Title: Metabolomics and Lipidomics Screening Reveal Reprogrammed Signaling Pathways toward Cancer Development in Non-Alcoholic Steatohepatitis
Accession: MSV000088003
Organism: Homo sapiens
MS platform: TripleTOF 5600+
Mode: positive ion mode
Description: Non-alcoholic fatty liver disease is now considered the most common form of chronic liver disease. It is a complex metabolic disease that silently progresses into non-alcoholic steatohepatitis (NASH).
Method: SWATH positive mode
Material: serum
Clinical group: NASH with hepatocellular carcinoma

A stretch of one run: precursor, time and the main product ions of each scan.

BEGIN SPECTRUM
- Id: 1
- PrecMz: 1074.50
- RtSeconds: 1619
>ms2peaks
1051.407; 18 | 1051.687; 29 |
1053.516; 20 | 1054.155; 35 |
1055.047; 25 | 1055.392; 22 |
1056.638; 19 | 1058.100; 22 |
1059.627; 22 | 1060.628; 61 |
1061.636; 49 | 1062.146; 22 |
1062.259; 17 | 1062.480; 21 |
1062.624; 100 | 1063.646; 57 |
1063.832; 18 | 1064.679; 30 |
1065.638; 26 | 1066.144; 17 |
1066.372; 23 | 1066.637; 17 |
1067.422; 20 | 1067.658; 82 |
1068.643; 40 | 1069.641; 28 |
1071.669; 26 | 1072.621; 22
END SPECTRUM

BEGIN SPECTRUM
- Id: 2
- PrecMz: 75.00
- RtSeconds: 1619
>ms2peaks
51.021; 2 | 53.001; 1 |
53.038; 2 | 55.053; 5 |
56.049; 7 | 57.056; 1 |
58.064; 4 | 59.059; 78 |
60.042; 8 | 60.056; 9 |
60.078; 2 | 61.037; 4 |
65.039; 1 | 67.045; 3 |
68.836; 5 | 69.043; 100 |
70.047; 8 | 70.064; 14 |
71.066; 3 | 72.079; 12 |
73.063; 3
END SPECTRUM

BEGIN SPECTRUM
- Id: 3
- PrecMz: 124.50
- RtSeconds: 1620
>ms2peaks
56.049; 3 | 58.064; 76 |
59.071; 26 | 60.080; 3 |
65.038; 5 | 70.064; 7 |
72.079; 9 | 73.063; 4 |
77.039; 3 | 80.049; 4 |
81.056; 6 | 91.054; 3 |
93.048; 4 | 94.064; 4 |
100.073; 3 | 100.111; 7 |
104.106; 3 | 106.063; 3 |
107.060; 4 | 108.068; 7 |
109.073; 7 | 114.065; 6 |
118.086; 100 | 119.089; 6 |
120.089; 4 | 121.029; 4 |
121.086; 4 | 122.097; 7
END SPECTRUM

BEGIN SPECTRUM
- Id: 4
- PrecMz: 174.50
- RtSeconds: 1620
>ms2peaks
58.066; 17 | 60.081; 15 |
70.065; 14 | 73.066; 14 |
91.056; 16 | 100.075; 21 |
103.042; 20 | 107.049; 29 |
112.896; 21 | 117.058; 14 |
118.087; 78 | 120.081; 17 |
121.079; 20 | 133.069; 20 |
134.096; 25 | 135.045; 74 |
135.093; 37 | 149.023; 39 |
151.121; 17 | 156.041; 15 |
157.096; 17 | 158.095; 14 |
158.155; 43 | 160.095; 24 |
161.098; 26 | 162.114; 100 |
163.123; 26 | 164.125; 20
END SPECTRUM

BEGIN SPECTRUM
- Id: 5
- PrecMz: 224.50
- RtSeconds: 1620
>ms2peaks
58.066; 16 | 77.038; 24 |
79.054; 22 | 81.069; 28 |
91.054; 51 | 93.070; 60 |
112.896; 46 | 114.894; 21 |
118.085; 19 | 119.050; 28 |
121.065; 32 | 129.071; 19 |
137.096; 17 | 145.102; 18 |
149.024; 64 | 159.067; 17 |
165.056; 59 | 173.090; 17 |
177.129; 22 | 202.180; 28 |
203.147; 17 | 205.159; 100 |
206.163; 16 | 207.173; 20 |
217.108; 22 | 219.175; 18 |
220.184; 42 | 222.113; 45
END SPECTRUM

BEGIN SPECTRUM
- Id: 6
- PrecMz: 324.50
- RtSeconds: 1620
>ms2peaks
96.922; 13 | 98.983; 15 |
111.115; 19 | 112.896; 100 |
114.892; 47 | 133.091; 16 |
173.120; 18 | 174.989; 16 |
185.158; 15 | 196.868; 18 |
199.173; 16 | 203.094; 14 |
245.229; 14 | 247.157; 18 |
279.235; 21 | 281.247; 25 |
285.211; 13 | 291.212; 17 |
298.257; 17 | 299.262; 18 |
301.133; 15 | 305.157; 20 |
309.228; 13 | 310.225; 24 |
313.211; 14 | 313.278; 20 |
317.112; 14 | 319.138; 15
END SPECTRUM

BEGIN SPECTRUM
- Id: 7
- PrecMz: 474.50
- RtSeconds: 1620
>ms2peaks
112.896; 39 | 221.084; 35 |
341.019; 71 | 405.373; 37 |
413.347; 33 | 415.355; 80 |
417.375; 32 | 419.361; 33 |
429.088; 51 | 431.356; 39 |
433.371; 100 | 439.356; 34 |
441.375; 54 | 443.391; 49 |
445.123; 86 | 446.120; 35 |
449.363; 35 | 451.376; 32 |
457.363; 40 | 459.382; 86 |
460.384; 37 | 461.396; 72 |
463.371; 42 | 465.367; 31 |
467.386; 54 | 469.337; 34 |
469.393; 36 | 471.346; 31
END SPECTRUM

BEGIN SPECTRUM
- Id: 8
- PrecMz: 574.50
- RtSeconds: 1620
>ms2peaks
279.231; 35 | 391.354; 15 |
403.356; 45 | 405.373; 18 |
523.440; 19 | 529.424; 19 |
531.436; 15 | 533.456; 26 |
539.440; 17 | 541.455; 19 |
547.437; 24 | 549.447; 18 |
550.624; 26 | 551.466; 31 |
553.439; 18 | 557.456; 66 |
558.459; 25 | 559.471; 100 |
560.474; 45 | 561.484; 64 |
562.489; 25 | 563.428; 37 |
564.428; 17 | 565.438; 17 |
567.462; 18 | 569.430; 45 |
570.433; 23 | 571.435; 18
END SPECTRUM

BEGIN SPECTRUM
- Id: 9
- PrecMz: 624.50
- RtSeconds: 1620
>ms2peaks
151.075; 36 | 165.091; 28 |
279.233; 25 | 417.374; 64 |
418.380; 26 | 431.391; 57 |
432.391; 21 | 557.386; 20 |
575.471; 22 | 577.483; 46 |
595.497; 23 | 601.491; 38 |
603.538; 65 | 604.538; 35 |
605.427; 22 | 607.437; 42 |
609.454; 36 | 610.184; 21 |
610.437; 54 | 611.437; 35 |
613.430; 45 | 614.427; 23 |
615.447; 76 | 616.458; 39 |
617.472; 100 | 618.479; 39 |
619.491; 49 | 620.492; 29
END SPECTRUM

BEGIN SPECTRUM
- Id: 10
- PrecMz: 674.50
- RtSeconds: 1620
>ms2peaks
184.075; 100 | 262.255; 9 |
264.272; 9 | 429.090; 9 |
651.387; 11 | 651.533; 21 |
652.391; 10 | 652.528; 13 |
653.383; 26 | 653.543; 11 |
654.344; 7 | 654.536; 13 |
655.432; 23 | 656.428; 9 |
656.541; 8 | 657.378; 11 |
657.448; 15 | 658.471; 12 |
659.507; 15 | 661.529; 14 |
662.549; 7 | 663.456; 17 |
666.096; 9 | 667.362; 12 |
667.499; 8 | 669.325; 11 |
670.517; 13 | 671.453; 16
END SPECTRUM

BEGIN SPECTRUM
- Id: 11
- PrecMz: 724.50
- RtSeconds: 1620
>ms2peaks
184.075; 100 | 185.078; 12 |
599.521; 3 | 683.562; 4 |
701.403; 7 | 701.562; 76 |
702.426; 3 | 702.566; 38 |
703.575; 44 | 704.579; 23 |
705.578; 19 | 706.550; 11 |
707.552; 8 | 709.448; 3 |
713.462; 3 | 713.535; 4 |
714.552; 3 | 715.374; 3 |
715.550; 3 | 716.448; 3 |
716.536; 4 | 717.376; 4 |
717.564; 5 | 718.578; 6 |
719.570; 11 | 720.581; 6 |
721.526; 10 | 722.542; 4
END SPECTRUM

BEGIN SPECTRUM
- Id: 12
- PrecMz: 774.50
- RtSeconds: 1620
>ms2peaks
184.072; 100 | 185.076; 10 |
521.457; 10 | 750.558; 9 |
751.581; 25 | 752.594; 12 |
753.568; 14 | 754.543; 18 |
756.558; 60 | 757.555; 40 |
758.556; 32 | 759.221; 10 |
759.578; 21 | 760.211; 12 |
760.581; 23 | 761.569; 26 |
762.570; 12 | 763.567; 15 |
764.541; 11 | 765.543; 11 |
766.563; 11 | 766.680; 15 |
767.548; 17 | 768.546; 15 |
769.563; 25 | 770.548; 26 |
771.547; 9 | 772.563; 10
END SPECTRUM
